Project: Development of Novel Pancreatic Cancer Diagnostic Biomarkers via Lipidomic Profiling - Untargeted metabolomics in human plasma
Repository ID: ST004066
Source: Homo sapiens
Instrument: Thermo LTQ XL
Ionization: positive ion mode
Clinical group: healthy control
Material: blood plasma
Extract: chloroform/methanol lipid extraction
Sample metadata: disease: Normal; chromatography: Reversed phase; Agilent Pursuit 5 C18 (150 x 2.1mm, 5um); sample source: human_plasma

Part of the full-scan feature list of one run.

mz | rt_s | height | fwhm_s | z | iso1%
157.083 | 74 | 1.9e6 | 17 | - | -
166.085 | 78 | 2.2e6 | 15 | - | -
205.096 | 78 | 8.4e5 | 3 | - | -
245.135 | 80 | 2.0e6 | 3 | - | -
414.213 | 81 | 7.2e5 | 7 | - | -
205.074 | 84 | 1.9e6 | 82 | - | -
145.016 | 85 | 1.7e6 | 74 | - | -
135.101 | 87 | 8.4e5 | 5 | - | -
229.140 | 88 | 5.5e6 | 5 | - | -
207.158 | 88 | 5.4e6 | 5 | - | -
224.184 | 88 | 2.1e6 | 5 | - | -
391.228 | 89 | 1.6e6 | 4 | - | -
359.202 | 90 | 2.2e6 | 5 | - | -
405.244 | 97 | 1.0e6 | 4 | - | -
373.218 | 97 | 8.2e5 | 3 | - | -
121.122 | 99 | 3.4e7 | 33 | - | -
376.258 | 102 | 4.3e7 | 8 | 1 | 23
393.284 | 102 | 2.6e7 | 11 | 1 | 23
398.239 | 102 | 9.7e6 | 21 | 1 | 21
421.316 | 109 | 7.5e5 | 8 | - | -
189.096 | 122 | 4.0e5 | 40 | - | -
316.247 | 125 | 4.4e5 | 6 | - | -
392.253 | 127 | 7.9e5 | 7 | - | -
409.279 | 127 | 5.1e5 | 6 | - | -
121.121 | 129 | 3.9e7 | 22 | - | -
121.121 | 134 | 3.7e7 | 2 | 1 | 8
149.116 | 135 | 5.2e5 | 45 | - | -
199.168 | 135 | 4.8e5 | 46 | - | -
103.111 | 135 | 2.0e7 | 135 | 1 | 7
61.064 | 135 | 1.1e7 | 122 | - | -
79.075 | 135 | 3.8e6 | 110 | - | -
135.101 | 135 | 1.4e6 | 131 | - | -
83.046 | 135 | 6.4e5 | 61 | - | -
195.035 | 135 | 4.4e5 | 47 | - | -
249.181 | 141 | 4.6e5 | 8 | - | -
244.226 | 142 | 4.5e5 | 8 | - | -
62.068 | 145 | 5.5e5 | 50 | - | -
157.083 | 148 | 7.8e5 | 59 | - | -
219.194 | 151 | 3.6e5 | 4 | - | -
274.273 | 162 | 6.9e5 | 8 | - | -
313.142 | 171 | 1.4e6 | 5 | - | -
259.189 | 173 | 1.7e7 | 7 | 1 | 15
281.171 | 173 | 5.7e6 | 7 | - | -
288.288 | 173 | 3.7e6 | 10 | - | -
276.216 | 173 | 1.6e6 | 6 | - | -
185.116 | 173 | 1.2e6 | 8 | - | -
279.158 | 174 | 5.9e6 | 8 | 1 | 16
205.083 | 174 | 1.8e6 | 8 | - | -
301.140 | 175 | 2.8e6 | 7 | - | -
145.016 | 175 | 7.6e5 | 31 | - | -
149.022 | 175 | 1.2e6 | 6 | - | -
121.121 | 177 | 3.1e7 | 73 | - | -
157.083 | 177 | 5.5e5 | 4 | - | -
205.074 | 178 | 8.7e5 | 25 | - | -
200.200 | 183 | 7.1e5 | 4 | - | -
393.309 | 183 | 2.9e7 | 6 | 1 | 26
415.291 | 183 | 2.0e6 | 6 | - | -
185.116 | 186 | 4.0e5 | 5 | - | -
83.046 | 188 | 4.0e5 | 5 | - | -
157.083 | 189 | 5.7e5 | 36 | - | -
288.288 | 189 | 2.0e6 | 10 | - | -
290.283 | 192 | 3.4e6 | 9 | 1 | 21
273.205 | 193 | 6.8e5 | 4 | - | -
199.168 | 195 | 3.7e6 | 6 | - | -
287.220 | 195 | 3.2e6 | 6 | - | -
304.247 | 195 | 2.4e6 | 5 | - | -
309.202 | 195 | 2.3e6 | 5 | - | -
111.116 | 196 | 8.5e5 | 5 | - | -
247.225 | 198 | 1.2e6 | 4 | - | -
264.252 | 198 | 6.0e5 | 3 | - | -
269.207 | 199 | 7.0e5 | 3 | - | -
329.257 | 202 | 8.9e5 | 4 | - | -
279.158 | 202 | 3.3e5 | 6 | - | -
83.046 | 203 | 3.7e5 | 6 | - | -
468.306 | 208 | 2.6e6 | 4 | 1 | 21
542.321 | 208 | 8.5e5 | 4 | - | -
490.288 | 208 | 7.1e5 | 3 | - | -
195.035 | 208 | 4.5e5 | 38 | - | -
149.116 | 208 | 3.8e5 | 10 | - | -
83.046 | 208 | 3.7e5 | 3 | - | -
518.322 | 210 | 6.4e5 | 5 | - | -
285.241 | 210 | 5.2e5 | 6 | - | -
287.220 | 211 | 9.9e5 | 5 | - | -
309.202 | 211 | 4.3e5 | 2 | - | -
304.247 | 211 | 3.9e5 | 3 | - | -
316.319 | 213 | 6.8e5 | 15 | - | -
185.116 | 213 | 3.6e5 | 12 | - | -
149.116 | 213 | 3.3e5 | 5 | - | -
83.046 | 213 | 3.2e5 | 4 | - | -
516.304 | 215 | 6.5e5 | 4 | - | -
494.321 | 216 | 2.8e6 | 5 | 1 | 24
228.231 | 220 | 1.3e6 | 4 | - | -
568.337 | 222 | 6.9e5 | 5 | - | -
482.322 | 223 | 4.5e5 | 2 | - | -
544.337 | 224 | 1.6e6 | 5 | 1 | 29
520.337 | 226 | 1.0e7 | 6 | 1 | 28
200.200 | 226 | 1.1e6 | 4 | - | -
62.067 | 226 | 4.1e5 | 29 | - | -
542.319 | 227 | 8.6e5 | 13 | - | -
478.290 | 228 | 7.7e5 | 4 | - | -
